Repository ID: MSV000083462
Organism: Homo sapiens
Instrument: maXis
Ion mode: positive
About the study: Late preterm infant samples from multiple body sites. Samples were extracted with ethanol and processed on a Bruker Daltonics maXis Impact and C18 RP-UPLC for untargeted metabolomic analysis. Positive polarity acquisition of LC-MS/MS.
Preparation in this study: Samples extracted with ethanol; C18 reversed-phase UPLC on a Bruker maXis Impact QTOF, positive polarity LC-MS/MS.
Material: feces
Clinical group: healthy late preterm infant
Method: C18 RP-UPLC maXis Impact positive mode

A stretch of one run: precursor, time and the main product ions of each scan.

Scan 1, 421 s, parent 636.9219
strong (>30%): 89.0628 121.0683 133.0897 144.0812 177.1169 247.2116 291.2393
medium (5-30%): 165.0946 166.0962 451.2420

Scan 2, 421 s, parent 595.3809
strong (>30%): 595.3741
medium (5-30%): 121.0683 133.0893 247.2124 592.3652 592.8658
weak (<5%): 89.0630 177.1169 291.2401 593.3672

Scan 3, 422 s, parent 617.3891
strong (>30%): 617.3869
medium (5-30%): 89.0628 133.0893 319.2325 477.9999 540.0190 558.0322 614.3781 614.8793
weak (<5%): 247.2115

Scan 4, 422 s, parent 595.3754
strong (>30%): 595.3735
medium (5-30%): 121.0679 133.0896 247.2113 592.3634 592.8664
weak (<5%): 89.0628 177.1165 291.2378 593.3669

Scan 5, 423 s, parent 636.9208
strong (>30%): 89.0630 121.0685 133.0895 177.1160 247.2111 291.2387 337.1138
medium (5-30%): 144.0810 165.0952 407.2149

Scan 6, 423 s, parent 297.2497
strong (>30%): 95.0882 169.1266
medium (5-30%): 81.0728 83.0891 93.0725 107.0887 109.1048 135.1205 153.1309 155.1481

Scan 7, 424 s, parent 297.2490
strong (>30%): 95.0877 169.1265 169.1628 183.1418
medium (5-30%): 81.0731 109.1043 121.1040 135.1200 155.1464 251.2430

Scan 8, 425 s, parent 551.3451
strong (>30%): 551.3450
medium (5-30%): 89.0627 121.0680 133.0886 177.1171 548.3333 548.8359 549.3382
weak (<5%): 247.2102 451.2400

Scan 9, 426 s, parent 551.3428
strong (>30%): 551.3442
medium (5-30%): 89.0620 133.0888 177.1154 548.3318 548.8356 549.3377
weak (<5%): 121.0666 247.2114 451.2408

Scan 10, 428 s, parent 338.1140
strong (>30%): 163.0781 303.1885 338.1151
medium (5-30%): 105.0353 131.0058 273.1057

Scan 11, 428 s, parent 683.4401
strong (>30%): 683.4444
medium (5-30%): 365.1402 366.1471
weak (<5%): 133.0886 177.1159 337.1111 338.1120 367.1480 680.4147 681.4186

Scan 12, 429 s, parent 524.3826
strong (>30%): 184.0770
medium (5-30%): 104.1096 125.0025 185.0802 341.3126 524.3830
weak (<5%): 86.0992 258.1154 506.3730 521.3185

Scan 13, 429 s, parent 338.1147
strong (>30%): 105.0365 338.1154
medium (5-30%): 123.1219

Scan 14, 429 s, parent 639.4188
strong (>30%): 639.4194
medium (5-30%): 133.0884
weak (<5%): 89.0620 121.0661 144.0801 177.1143 247.2090 636.3898 636.8948 637.4032

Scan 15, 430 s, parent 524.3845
strong (>30%): 184.0779
medium (5-30%): 104.1102 125.0035 185.0809 341.3148 524.3851
weak (<5%): 86.1001 258.1154 506.3730 521.3224

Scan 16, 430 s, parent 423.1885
strong (>30%): 301.1487 423.1893
medium (5-30%): 302.1510 371.2227 420.2907 421.2936
weak (<5%): 163.0827 180.9936 353.2073 357.2391

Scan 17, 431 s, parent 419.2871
strong (>30%): 419.2878
medium (5-30%): 105.0373 163.0795 301.1482
weak (<5%): 142.0638 164.0826 293.1512 333.1790 353.2070 371.2220

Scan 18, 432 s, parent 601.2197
strong (>30%): 601.2203
medium (5-30%): 233.0843 381.1043 382.1075
weak (<5%): 234.0882 313.1638 341.3133 365.1465 479.1797 599.3745

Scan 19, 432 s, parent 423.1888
strong (>30%): 301.1474 420.2896 423.1895
medium (5-30%): 180.9935 339.2308 371.2212 421.2896
weak (<5%): 105.0359 152.9995 353.2085

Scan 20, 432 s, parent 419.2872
strong (>30%): 419.2875
medium (5-30%): 105.0370 163.0806
weak (<5%): 133.0885 141.0210 293.1424 301.1472 353.2059 371.2188 416.7588

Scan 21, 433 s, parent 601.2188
strong (>30%): 601.2186
medium (5-30%): 233.0833 381.1037 479.1786
weak (<5%): 133.0889 234.0867 261.1157 365.1448 382.1071 480.1797

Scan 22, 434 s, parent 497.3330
strong (>30%): 497.3323
medium (5-30%): 89.0619 133.0892 177.1166 184.0774 494.3227 494.8247 495.3036
weak (<5%): 251.0851 277.0989

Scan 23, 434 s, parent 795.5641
strong (>30%): 795.5641
weak (<5%): 89.0616 133.0893 177.1152 792.4802 792.6158 793.4959 793.5459 793.9908

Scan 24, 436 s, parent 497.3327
strong (>30%): 497.3309
medium (5-30%): 89.0622 133.0889 184.0759 494.3250 494.8245 495.3315
weak (<5%): 177.1147 277.0994 495.2990

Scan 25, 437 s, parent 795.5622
strong (>30%): 795.5612
weak (<5%): 133.0888 792.6142 793.4528 793.4922 793.5356

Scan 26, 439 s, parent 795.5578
strong (>30%): 795.5593
weak (<5%): 133.0881 478.2593 479.2666 792.6144 793.4957 793.6056

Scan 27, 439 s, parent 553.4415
strong (>30%): 89.0619 133.0884 177.1157 184.0762 551.3626
medium (5-30%): 85.1018 104.1090 185.0762 221.1414 551.8452

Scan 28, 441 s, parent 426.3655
strong (>30%): 85.0306 426.3653
medium (5-30%): 144.1050 367.2889
weak (<5%): 121.1037 135.1196 233.0726 247.2446 265.2550 277.0998

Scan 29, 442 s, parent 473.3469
strong (>30%): 473.3531
weak (<5%): 71.0890 89.0625 131.0737 133.0891 166.0934 177.1167 277.1032 470.7914 471.3385

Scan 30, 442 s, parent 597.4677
strong (>30%): 89.0620 133.0875 177.1152
medium (5-30%): 85.1037 117.0952 134.0915 221.1428 271.2723 407.0625 595.3812

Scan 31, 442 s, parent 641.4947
strong (>30%): 89.0619 133.0886 177.1148
medium (5-30%): 71.0886 85.1038 113.1310 221.1405 638.3998 639.4014 639.8915

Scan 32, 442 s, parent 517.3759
strong (>30%): 517.3809
weak (<5%): 89.0613 133.0900 144.0792 177.1167 221.1425 251.0810 333.2004 514.8206 515.3715

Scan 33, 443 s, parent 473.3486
strong (>30%): 473.3531
weak (<5%): 89.0623 133.0888 149.0622 177.1156 251.0856 277.1023 333.1948 450.3004 471.3460

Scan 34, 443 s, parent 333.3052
strong (>30%): 149.0624
medium (5-30%): 89.0628 91.0570 105.0354 150.0635 215.0250 240.2711

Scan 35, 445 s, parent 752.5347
strong (>30%): 751.5316 752.5355

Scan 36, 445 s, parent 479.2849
strong (>30%): 137.0022 219.0085
medium (5-30%): 89.0630 191.0136 200.9974 220.0112 237.0193 275.0729 293.0825 349.1463

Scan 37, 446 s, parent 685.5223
strong (>30%): 89.0623 133.0889 177.1153
medium (5-30%): 85.1016 113.1356 117.0918 134.0919 183.2138 682.4545 683.4431

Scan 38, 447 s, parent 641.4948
strong (>30%): 325.2038 337.1106
medium (5-30%): 89.0619 133.0879 177.1148 326.2074 338.1142

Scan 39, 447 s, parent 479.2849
strong (>30%): 137.0020 219.0086
medium (5-30%): 89.0619 133.0884 191.0142 200.9978 237.0196 293.0825 476.3161 477.3256

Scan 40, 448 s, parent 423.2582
strong (>30%): 152.9974 162.9819 180.9927
medium (5-30%): 134.9864 199.0034 237.0561
weak (<5%): 181.9962

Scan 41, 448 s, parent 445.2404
strong (>30%): 443.3423 445.2404
medium (5-30%): 179.0709 259.0380 315.1021 333.1129 389.1772
weak (<5%): 177.0320 343.1701 371.1656

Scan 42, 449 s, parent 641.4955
strong (>30%): 89.0621 133.0884 325.2046 337.1098
medium (5-30%): 85.1032 177.1139 183.2129 326.2070 338.1124 428.2798

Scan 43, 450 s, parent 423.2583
strong (>30%): 152.9974 162.9820 180.9927
medium (5-30%): 134.9864 199.0033
weak (<5%): 181.9960 237.0560

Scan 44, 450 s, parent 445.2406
strong (>30%): 443.3423 445.2410
medium (5-30%): 179.0708 259.0386 315.1021 333.1125 389.1773
weak (<5%): 343.1710 371.1664 390.1804

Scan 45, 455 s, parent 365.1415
strong (>30%): 365.1409
medium (5-30%): 105.0367 161.0660 163.0316 233.0709 251.0829 337.2107 362.2438 362.7399 363.2467

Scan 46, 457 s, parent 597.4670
strong (>30%): 133.0883 595.2601
medium (5-30%): 89.0615 177.1143 183.2130 261.1154 375.1455 376.1471 473.2238 474.2242

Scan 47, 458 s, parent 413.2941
strong (>30%): 413.2955
weak (<5%): 81.0733 109.1024 133.1020 145.1028 355.2863 395.3752 411.3164

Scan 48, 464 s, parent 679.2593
strong (>30%): 337.1097 365.1413 677.4901
medium (5-30%): 338.1129 366.1447
weak (<5%): 339.1144 367.1440

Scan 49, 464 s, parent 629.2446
strong (>30%): 261.1122 629.2442
medium (5-30%): 133.0887 317.1819 409.1319 410.1337 507.2053
weak (<5%): 177.1139 287.0965 335.1936

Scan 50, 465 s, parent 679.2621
strong (>30%): 337.1090 365.1410 677.4913
medium (5-30%): 338.1142 366.1443
weak (<5%): 339.1140 367.1493

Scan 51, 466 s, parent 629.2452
strong (>30%): 261.1119 629.2466
medium (5-30%): 262.1194 409.1317 410.1342 507.2067
weak (<5%): 133.0900 287.0940 337.1101 508.2117

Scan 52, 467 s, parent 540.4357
strong (>30%): 283.2677 340.3253 540.4337
medium (5-30%): 95.0884 102.0934 123.1182 133.0884 300.2919 341.3290 366.3389

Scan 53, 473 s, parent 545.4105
strong (>30%): 545.4091
medium (5-30%): 337.1102
weak (<5%): 117.0935 233.0793 267.1208 313.2057 338.1110 543.3317 543.3914

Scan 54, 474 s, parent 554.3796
strong (>30%): 554.3808
weak (<5%): 117.0894 506.3378 551.3654 552.3723

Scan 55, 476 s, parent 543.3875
strong (>30%): 133.0894 337.1089 389.2567 447.3031
medium (5-30%): 85.1023 117.0938 233.0812 331.2155 338.1099 505.3409

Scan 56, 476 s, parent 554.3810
strong (>30%): 554.3810
medium (5-30%): 551.3649
weak (<5%): 157.1069 551.8782 552.3602

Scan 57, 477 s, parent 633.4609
strong (>30%): 633.4636
medium (5-30%): 631.4191
weak (<5%): 337.1090

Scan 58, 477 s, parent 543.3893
strong (>30%): 337.1048
medium (5-30%): 89.0626 117.0929 359.2084 389.2568 429.2874 447.2967 505.3393 541.3112 543.3929

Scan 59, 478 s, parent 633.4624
strong (>30%): 633.4637
medium (5-30%): 631.4265
weak (<5%): 149.0607 333.1719 337.1057

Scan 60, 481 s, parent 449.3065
strong (>30%): 449.3076
medium (5-30%): 184.9527 447.3559
weak (<5%): 166.9882 195.0701 223.0995 251.1297 447.2448

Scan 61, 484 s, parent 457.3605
strong (>30%): 421.3509 455.3560 457.3551
medium (5-30%): 422.3583 437.3443 438.3486 439.3623
weak (<5%): 109.1040 149.1356 193.1609

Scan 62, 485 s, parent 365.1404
strong (>30%): 337.2067 365.1407
medium (5-30%): 243.0994 319.1949 338.2152 355.2154
weak (<5%): 105.0365

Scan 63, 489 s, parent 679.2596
strong (>30%): 337.1084 365.1400
medium (5-30%): 338.1128 366.1425
weak (<5%): 337.2061 367.1439 677.4810

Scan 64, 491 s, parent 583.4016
strong (>30%): 583.3997
weak (<5%): 117.0923 133.0792 267.1589 558.0292 580.4014

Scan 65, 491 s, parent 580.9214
strong (>30%): 117.0932 175.1317 233.1759 265.1498 337.1078 389.2512 447.2988 578.3806 579.4194

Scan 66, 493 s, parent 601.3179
strong (>30%): 315.1000 601.3187
medium (5-30%): 179.0700 259.0364 316.1043 471.1803 499.2480 527.2439 545.2543 546.2578

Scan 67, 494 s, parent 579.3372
strong (>30%): 180.9913 235.0019 262.9977
medium (5-30%): 162.9804 199.0017 219.0066 237.0544 244.9862 264.0005 319.0612

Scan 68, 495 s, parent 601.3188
strong (>30%): 315.0998 601.3189
medium (5-30%): 179.0695 259.0367 316.1039 471.1808 499.2494 527.2432 545.2546
weak (<5%): 501.2656

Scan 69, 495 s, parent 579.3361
strong (>30%): 180.9914 235.0028 262.9978
medium (5-30%): 199.0013 219.0072 237.0547 244.9870 264.0007 319.0609 449.1987

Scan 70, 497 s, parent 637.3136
strong (>30%): 393.0897 581.2484 582.2512 637.3135
medium (5-30%): 147.1183 337.0275 394.0924 525.1863 526.1912 583.2585

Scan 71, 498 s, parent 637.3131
strong (>30%): 337.0272 393.0906 525.1868 581.2488 637.3144
medium (5-30%): 147.1186 394.0937 526.1885 582.2534 583.2554

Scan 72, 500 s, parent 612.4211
strong (>30%): 612.4219
medium (5-30%): 327.1708 609.3486 610.3507
weak (<5%): 180.9912 269.1402 337.1146 609.4376

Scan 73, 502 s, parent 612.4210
strong (>30%): 612.4211
medium (5-30%): 327.1732 609.3423
weak (<5%): 117.0937 283.2647 315.1006 337.1126 447.3024 609.4160 610.3480

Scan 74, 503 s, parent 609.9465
strong (>30%): 117.0917 175.1331 233.1802 265.1197 283.2627 327.1699 389.2529 447.2929 563.3788 607.4364

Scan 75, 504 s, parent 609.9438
strong (>30%): 117.0917 175.1352 327.1726 337.1080 607.4335
medium (5-30%): 267.1590 328.1779 505.3400 563.3993 607.3674

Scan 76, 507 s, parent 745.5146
strong (>30%): 745.5163
medium (5-30%): 184.0758
weak (<5%): 309.2844 310.2803 311.2897 337.1094

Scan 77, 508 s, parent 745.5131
strong (>30%): 745.5128
medium (5-30%): 184.0747 309.2841
weak (<5%): 365.1338 742.4825 743.5016

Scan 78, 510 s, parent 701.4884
strong (>30%): 701.4888
medium (5-30%): 365.1366
weak (<5%): 184.0764 563.5330 699.5027

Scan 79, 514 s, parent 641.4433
strong (>30%): 641.4417
medium (5-30%): 337.1088
weak (<5%): 117.0938 175.1357 186.1248 325.1982 505.3381 639.3911

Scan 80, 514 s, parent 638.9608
strong (>30%): 117.0924 157.1025 175.1347 309.2753 325.2014 337.1048 563.3762 636.3619 637.3739 637.4167

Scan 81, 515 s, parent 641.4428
strong (>30%): 641.4426
weak (<5%): 117.0915 175.1334 233.1734 325.1985 337.1082 389.2563 447.2970 505.3356 639.4346

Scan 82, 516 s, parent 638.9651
strong (>30%): 117.0915 175.1344 186.1251 331.2121 337.1117 389.2487 447.2953 505.3365 635.4258 635.4918

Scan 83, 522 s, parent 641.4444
strong (>30%): 641.4412
medium (5-30%): 115.0770 133.0870 325.2016 337.1074 639.3798 639.4620
weak (<5%): 117.0923

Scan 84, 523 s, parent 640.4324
strong (>30%): 640.4356
medium (5-30%): 115.0760 325.2024 337.1070 637.4130 637.4419
weak (<5%): 175.1362

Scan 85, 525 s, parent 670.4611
strong (>30%): 670.4624
weak (<5%): 117.0919 149.0608 157.1067 175.1384 186.1266 365.1423 389.2646 563.3784

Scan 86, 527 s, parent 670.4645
strong (>30%): 670.4630
weak (<5%): 149.0651 157.1071 175.1363 186.1244 337.1057 389.2546 447.2916 505.3331 667.5052

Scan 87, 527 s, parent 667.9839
strong (>30%): 117.0920 175.1326 233.1737 337.1092 447.2949 621.4243
medium (5-30%): 283.2659 505.3362 631.1660 632.1766

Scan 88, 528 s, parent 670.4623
strong (>30%): 670.4636
weak (<5%): 117.0933 175.1331 186.1265 337.1119 389.2544 447.2957 563.3820 631.1651 632.1828

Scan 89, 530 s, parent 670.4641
strong (>30%): 670.4635
weak (<5%): 117.0919 175.1342 389.2518 447.3006 505.3403 563.3834 621.4221 631.1702 632.1757

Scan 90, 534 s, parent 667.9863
strong (>30%): 117.0909 133.0893 157.1031 337.1070 389.2536 447.2947 505.3364 631.1689 632.1746 639.1865

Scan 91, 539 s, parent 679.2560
strong (>30%): 337.1067 365.1388
medium (5-30%): 117.0930 338.1110 366.1414
weak (<5%): 175.1339 367.1439 641.1946

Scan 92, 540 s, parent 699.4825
strong (>30%): 699.4838
weak (<5%): 117.0911 175.1345 186.1243 389.2541 447.2918 505.3434 563.3813 621.4210 679.4681

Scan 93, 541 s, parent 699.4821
strong (>30%): 699.4834
weak (<5%): 117.0917 175.1331 186.1284 233.1772 389.2491 447.2939 505.3384 563.3811 621.4207

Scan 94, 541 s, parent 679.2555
strong (>30%): 337.1070 365.1383
medium (5-30%): 338.1094 366.1413
weak (<5%): 87.0450 108.0865 117.0919 175.1337 367.1424 641.1931

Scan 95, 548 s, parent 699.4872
strong (>30%): 699.4807
medium (5-30%): 184.0722 505.3357
weak (<5%): 99.0813 117.0898 337.1082 563.3762 697.9690

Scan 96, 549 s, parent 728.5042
strong (>30%): 728.5045
medium (5-30%): 184.0747 447.2950 724.9696 725.4970 725.8386 726.1718 726.5012
weak (<5%): 117.0902 726.8461

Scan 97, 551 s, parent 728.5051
strong (>30%): 728.5043
medium (5-30%): 184.0755 725.5001 725.8432
weak (<5%): 117.0922 505.3366 563.3798 679.4653 724.9764 726.1707

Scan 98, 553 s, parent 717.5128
strong (>30%): 117.0919 157.1212 175.1332 233.1764 389.2527 447.2933 505.3365 563.3818 621.4224 679.4661

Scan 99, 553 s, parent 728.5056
strong (>30%): 728.5046
weak (<5%): 175.1340 184.0743 389.2520 447.2998 505.3340 563.3830 725.4998 725.8403 726.1747

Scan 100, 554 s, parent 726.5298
strong (>30%): 117.0912 175.1342 389.2536 447.2979 505.3377 563.3808 621.4188 679.4738 724.4735 724.9709
